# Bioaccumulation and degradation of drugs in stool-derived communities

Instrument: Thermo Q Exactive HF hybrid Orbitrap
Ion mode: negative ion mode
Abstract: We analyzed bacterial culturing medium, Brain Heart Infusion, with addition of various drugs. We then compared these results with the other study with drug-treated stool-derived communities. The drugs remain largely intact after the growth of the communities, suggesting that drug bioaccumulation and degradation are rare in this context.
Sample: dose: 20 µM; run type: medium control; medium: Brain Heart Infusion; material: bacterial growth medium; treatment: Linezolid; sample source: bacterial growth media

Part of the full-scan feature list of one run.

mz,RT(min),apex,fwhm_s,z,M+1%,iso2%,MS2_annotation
231.932,0.34,6.0e6,3,-,-,-,
115.920,0.34,1.9e6,1,-,-,-,
190.928,0.34,5.0e6,9,1,3,1,
257.035,0.34,2.2e6,1,1,7,13,
217.017,0.34,1.8e6,2,1,8,-,C8H9O5S-
112.985,0.38,9.5e6,4,-,-,-,
128.035,0.39,3.0e6,4,-,-,-,
403.307,0.40,1.8e6,2,1,26,-,
393.278,0.40,1.8e6,2,1,23,32,
180.103,0.41,3.0e6,1,-,-,-,
166.050,0.41,2.6e6,2,-,-,-,
256.134,0.41,2.4e6,1,-,-,-,
121.029,0.42,3.0e7,1,1,8,1,
242.140,0.42,4.4e6,2,1,12,-,
228.124,0.42,3.3e6,2,1,13,-,C11H18NO4-
382.142,0.42,1.2e8,2,1,18,3,
112.985,0.42,3.6e7,2,1,2,-,
189.076,0.42,1.9e7,2,1,8,-,C8H13O5-
187.007,0.42,1.3e7,2,1,8,4,C7H7O4S-
450.130,0.42,1.0e7,2,1,18,-,
150.019,0.42,1.0e7,2,1,7,-,
195.113,0.42,6.4e6,2,1,8,-,C10H15N2O2-
395.120,0.42,5.7e6,1,1,21,-,
188.986,0.42,3.6e6,2,-,-,-,
68.995,0.42,3.2e6,2,-,-,-,
154.980,0.42,3.1e6,2,-,-,-,
136.040,0.42,2.9e6,2,1,9,-,C7H6NO2-
126.904,0.42,2.9e6,2,-,-,-,
122.024,0.42,2.4e6,1,1,8,-,
203.002,0.42,2.2e6,2,-,-,-,
292.147,0.42,2.0e6,2,1,14,-,
160.920,0.42,1.9e6,2,-,-,-,
146.938,0.43,3.4e6,10,1,4,-,
524.151,0.43,3.2e6,2,-,-,-,
464.049,0.43,2.2e6,2,1,15,-,
496.069,0.43,2.0e6,2,-,-,-,
126.952,0.44,9.4e6,1,-,-,-,CH3O3S2-
464.097,0.44,2.5e6,2,1,22,-,
399.132,0.44,1.1e7,3,1,19,3,
126.952,0.44,9.7e6,2,-,-,-,CH3O3S2-
372.113,0.44,8.7e6,5,1,17,31,
91.003,0.44,3.8e6,24,1,2,-,
181.098,0.44,1.6e6,6,1,9,-,
193.090,0.46,4.0e6,3,1,10,6,
420.098,0.46,3.8e6,4,1,18,33,
130.087,0.46,2.4e6,2,-,-,-,
61.987,0.46,2.2e6,3,-,-,-,
82.953,0.47,4.9e6,3,-,-,-,
242.140,0.47,2.1e6,2,-,-,-,
84.950,0.47,2.0e6,3,-,-,-,
228.124,0.47,5.1e6,2,1,11,-,C11H18NO4-
253.062,0.47,1.8e6,2,-,-,-,
101.024,0.49,2.0e6,3,-,-,-,
200.092,0.50,3.8e7,3,1,9,1,C9H14NO4-
156.102,0.50,1.0e7,3,1,8,-,C8H14NO2-
112.985,0.51,1.5e7,5,-,-,-,
200.129,0.51,1.1e7,3,1,10,-,
234.077,0.51,3.3e6,5,1,14,-,C12H12NO4-
140.035,0.52,8.5e6,2,1,6,-,
307.073,0.52,3.4e6,2,1,20,-,
126.952,0.53,1.1e7,2,-,-,-,CH3O3S2-
186.077,0.53,1.0e7,5,-,-,-,C8H12NO4-
151.039,0.53,5.7e6,3,1,9,-,
175.061,0.53,5.2e6,2,1,8,-,C7H11O5-
137.024,0.53,4.5e6,5,1,7,-,C7H5O3-
107.049,0.53,3.3e6,2,1,8,-,
131.071,0.54,3.2e7,3,1,6,1,C6H11O3-
186.113,0.54,4.7e6,3,1,9,-,C9H16NO3-
142.087,0.54,3.2e6,5,1,8,-,
428.186,0.54,3.1e6,3,1,25,-,
234.113,0.54,3.0e6,5,1,16,-,C13H16NO3-
167.046,0.54,2.3e6,2,-,-,-,
82.953,0.55,8.9e6,3,-,-,-,
84.950,0.55,3.6e6,3,-,-,-,
129.019,0.55,3.0e6,3,1,5,-,
145.050,0.56,6.7e6,2,1,6,-,C6H9O4-
115.003,0.56,2.8e6,4,-,-,-,
210.077,0.56,2.2e6,3,1,11,-,C10H12NO4-
117.055,0.56,2.8e7,2,-,-,-,C5H9O3-
89.024,0.58,1.3e7,1,1,5,1,
165.055,0.58,5.3e6,5,1,10,-,3-phenyllactic acid; C9H10O3 [M-H]-
117.055,0.59,3.7e7,3,1,6,1,C5H9O3-
112.985,0.59,1.1e7,4,-,-,-,
129.055,0.59,3.1e6,1,-,-,-,
218.049,0.59,2.0e6,7,1,9,-,C8H12NO4S-
218.085,0.59,1.8e6,6,1,12,-,C9H16NO3S-
89.024,0.60,2.2e7,2,1,3,1,
161.045,0.60,2.9e6,6,1,7,-,C6H9O5-
103.039,0.61,1.2e7,2,1,5,-,C4H7O3-
110.957,0.61,7.8e6,2,1,1,-,
259.109,0.61,5.4e6,3,1,13,-,
61.987,0.61,2.2e6,3,-,-,-,
305.115,0.61,1.9e6,3,1,17,-,
172.097,0.61,1.6e7,5,1,8,1,C8H14NO3-
129.055,0.61,7.4e6,5,-,-,-,
110.975,0.62,2.8e6,8,-,-,-,
61.987,0.63,1.3e7,2,-,-,-,
187.861,0.63,1.7e6,8,-,-,-,
158.082,0.65,6.2e6,2,-,-,-,
214.880,0.66,7.9e6,5,1,2,34,
